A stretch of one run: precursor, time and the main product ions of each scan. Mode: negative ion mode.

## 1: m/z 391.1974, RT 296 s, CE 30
#m/z	RelativeIntensity (%)
59.0139	100
86.8639	27
87.0090	77
103.0026	31
118.1122	29
126.1673	29
349.7167	28
354.3384	26

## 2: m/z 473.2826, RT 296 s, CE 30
#m/z	RelativeIntensity (%)
59.0138	26
74.9759	6
87.0091	8
97.0662	8
473.2835	100

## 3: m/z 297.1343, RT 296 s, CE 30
#m/z	RelativeIntensity (%)
59.0141	100

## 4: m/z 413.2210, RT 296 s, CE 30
#m/z	RelativeIntensity (%)
59.0139	100
103.0730	27
235.9297	25
377.9167	22
395.2975	27
413.2195	64

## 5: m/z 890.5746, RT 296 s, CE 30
#m/z	RelativeIntensity (%)
97.0546	15
103.9519	15
271.8331	16
281.2488	100
291.1978	45
309.2085	28
663.2338	15

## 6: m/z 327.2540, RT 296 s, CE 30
#m/z	RelativeIntensity (%)
59.0139	52
113.0612	28
269.1754	25
281.2481	39
327.2567	100

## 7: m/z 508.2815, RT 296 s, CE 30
#m/z	RelativeIntensity (%)
61.9883	71
151.4043	26
167.2347	30
311.2961	100
456.4924	26

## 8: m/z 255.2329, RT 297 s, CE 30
#m/z	RelativeIntensity (%)
255.1615	1
255.2330	100

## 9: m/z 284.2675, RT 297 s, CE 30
#m/z	RelativeIntensity (%)
59.0138	8
60.0411	4
87.0088	5
233.1685	4
257.1422	4
284.2639	100

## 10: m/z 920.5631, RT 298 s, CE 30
#m/z	RelativeIntensity (%)
155.1519	9
168.0439	10
224.0708	10
301.2186	43
303.2362	15
305.2496	100
315.1959	12
319.2290	28
569.3538	11
594.6833	10
673.2321	14

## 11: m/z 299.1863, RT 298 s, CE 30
#m/z	RelativeIntensity (%)
59.0139	50
87.0090	56
157.0909	29
176.0835	30
192.0207	32
217.0037	58
281.2107	42
299.1888	100

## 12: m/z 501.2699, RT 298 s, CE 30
#m/z	RelativeIntensity (%)
59.0138	100
74.0140	37
113.0606	58
139.9267	32
455.9920	40

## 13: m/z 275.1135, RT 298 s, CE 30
#m/z	RelativeIntensity (%)
57.0345	68
59.0138	98
87.0089	84
143.0724	63
198.9765	52
275.1157	100

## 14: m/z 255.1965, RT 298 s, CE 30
#m/z	RelativeIntensity (%)
255.1616	1
255.2028	3
255.2329	100
255.2879	1
255.3031	1

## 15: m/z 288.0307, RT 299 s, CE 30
#m/z	RelativeIntensity (%)
59.0138	100
65.9201	3
118.8476	3
128.1168	3
185.9630	4
203.9729	13
227.9745	12
228.9816	4
254.7806	3
279.0854	3

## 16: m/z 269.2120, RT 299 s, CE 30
#m/z	RelativeIntensity (%)
209.9673	14
269.2117	100

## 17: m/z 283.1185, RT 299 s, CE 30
#m/z	RelativeIntensity (%)
282.2521	100
283.1907	1
283.2574	39

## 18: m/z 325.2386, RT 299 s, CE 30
#m/z	RelativeIntensity (%)
59.0139	45
232.2188	39
325.2374	100

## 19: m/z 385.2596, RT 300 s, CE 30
#m/z	RelativeIntensity (%)
59.0138	100
63.0579	49
150.5538	42

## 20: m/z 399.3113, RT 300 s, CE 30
#m/z	RelativeIntensity (%)
399.2732	77
563.5106	72
1190.5254	66
1216.3768	64
4795.1406	100

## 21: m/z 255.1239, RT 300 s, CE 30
#m/z	RelativeIntensity (%)
255.1627	1
255.2012	4
255.2329	100
255.2864	1
255.3037	1

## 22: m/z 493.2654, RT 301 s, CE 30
#m/z	RelativeIntensity (%)
57.0347	72
59.0139	98
61.9885	100
120.8383	43
153.1306	41

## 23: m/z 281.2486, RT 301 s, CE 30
#m/z	RelativeIntensity (%)
281.1680	1
281.2487	100
281.3300	1

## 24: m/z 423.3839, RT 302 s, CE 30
#m/z	RelativeIntensity (%)
50.0776	3
61.9883	3
82.2518	3
82.5842	3
423.3853	100

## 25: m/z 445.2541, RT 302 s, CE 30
#m/z	RelativeIntensity (%)
57.0345	52
59.0139	100
61.9882	52
188.0890	51
364.3454	44
403.4853	44
441.7144	54

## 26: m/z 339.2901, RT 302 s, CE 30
#m/z	RelativeIntensity (%)
255.2227	12
311.1165	11
324.1953	10
339.2928	100

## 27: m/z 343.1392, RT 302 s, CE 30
#m/z	RelativeIntensity (%)
53.7063	19
59.0140	100
72.4968	19
100.1807	20

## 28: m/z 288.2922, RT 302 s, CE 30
#m/z	RelativeIntensity (%)
59.0138	100
180.0601	2
185.9632	5
203.9742	10
227.9732	13
228.9788	3
288.2947	6

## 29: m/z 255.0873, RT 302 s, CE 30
#m/z	RelativeIntensity (%)
255.1617	1
255.2016	4
255.2329	100
255.3033	1

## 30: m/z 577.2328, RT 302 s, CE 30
#m/z	RelativeIntensity (%)
79.0400	27
83.0630	25
115.9717	27
493.1396	81
533.4973	43
561.2038	100

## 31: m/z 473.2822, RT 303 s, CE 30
#m/z	RelativeIntensity (%)
59.0139	33
87.0090	11
220.0935	10
473.2808	100

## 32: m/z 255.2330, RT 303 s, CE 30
#m/z	RelativeIntensity (%)
255.1616	1
255.2012	4
255.2330	100
255.2876	1
255.3034	1

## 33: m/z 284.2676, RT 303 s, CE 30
#m/z	RelativeIntensity (%)
54.4125	5
54.8804	5
210.5867	5
216.4352	5
284.2675	100

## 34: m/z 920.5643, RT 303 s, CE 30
#m/z	RelativeIntensity (%)
168.0433	22
262.8945	16
271.2089	18
301.2179	23
303.2347	41
305.2489	100
319.2306	40
618.8470	15
653.3263	21

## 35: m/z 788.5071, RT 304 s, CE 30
#m/z	RelativeIntensity (%)
140.0123	18
171.1035	34
281.2488	100
283.2676	19
291.1982	32
309.2084	28
326.9727	15
478.2941	15
788.5032	25

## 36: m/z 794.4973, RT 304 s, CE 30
#m/z	RelativeIntensity (%)
267.1721	56
281.2512	92
441.4179	72
794.4948	100

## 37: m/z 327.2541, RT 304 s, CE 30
#m/z	RelativeIntensity (%)
51.9889	22
59.0139	64
97.0802	21
102.8769	26
113.0610	32
205.2007	24
235.9794	26
327.2567	100

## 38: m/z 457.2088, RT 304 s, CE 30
#m/z	RelativeIntensity (%)
53.9561	22
59.0139	100
87.0086	33
173.1809	23

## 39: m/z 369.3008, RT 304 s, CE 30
#m/z	RelativeIntensity (%)
59.0139	70
178.8353	42
233.9877	47
369.3046	100

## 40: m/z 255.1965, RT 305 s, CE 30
#m/z	RelativeIntensity (%)
255.1627	1
255.1997	4
255.2329	100

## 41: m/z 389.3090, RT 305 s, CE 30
#m/z	RelativeIntensity (%)
57.0346	8
58.2187	6
59.0138	100
59.4678	6
68.5162	6
87.0089	9
93.1682	6
165.3802	7
195.6157	7
234.6605	6

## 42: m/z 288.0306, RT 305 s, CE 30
#m/z	RelativeIntensity (%)
59.0139	100
105.0029	3
132.1721	4
185.9638	4
203.9740	11
227.9738	17

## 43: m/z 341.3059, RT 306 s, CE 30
#m/z	RelativeIntensity (%)
57.0766	11
59.0137	26
72.9350	12
87.0095	13
341.3097	100

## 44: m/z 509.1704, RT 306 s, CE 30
#m/z	RelativeIntensity (%)
136.9149	2
177.1114	2
178.2231	2
185.0400	2
196.0378	13
311.2495	4
311.2956	100
312.2993	56
372.0278	3
383.7135	3
406.4890	3
476.0157	3
493.1420	8

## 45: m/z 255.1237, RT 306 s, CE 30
#m/z	RelativeIntensity (%)
255.1617	1
255.2001	4
255.2329	100
255.3036	1

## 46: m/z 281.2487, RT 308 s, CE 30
#m/z	RelativeIntensity (%)
281.2488	100
281.3137	1
281.3299	1

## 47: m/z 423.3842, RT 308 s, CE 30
#m/z	RelativeIntensity (%)
113.1204	4
301.8496	4
423.3851	100

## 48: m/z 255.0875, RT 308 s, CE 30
#m/z	RelativeIntensity (%)
255.1616	1
255.2004	4
255.2330	100

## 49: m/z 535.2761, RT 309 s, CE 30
#m/z	RelativeIntensity (%)
59.0139	100
113.0609	51
181.2340	53
210.2452	57
252.1517	54
304.8472	59

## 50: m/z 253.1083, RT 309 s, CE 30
#m/z	RelativeIntensity (%)
171.1030	40
176.1731	20
209.1550	100
229.2676	21

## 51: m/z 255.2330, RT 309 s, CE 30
#m/z	RelativeIntensity (%)
255.1618	1
255.2000	5
255.2329	100
255.2877	1
255.3033	1

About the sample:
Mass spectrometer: Thermo Orbitrap ID-X Tribrid
Run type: pooled QC
Method: negative mode lipidomics, C18
Sample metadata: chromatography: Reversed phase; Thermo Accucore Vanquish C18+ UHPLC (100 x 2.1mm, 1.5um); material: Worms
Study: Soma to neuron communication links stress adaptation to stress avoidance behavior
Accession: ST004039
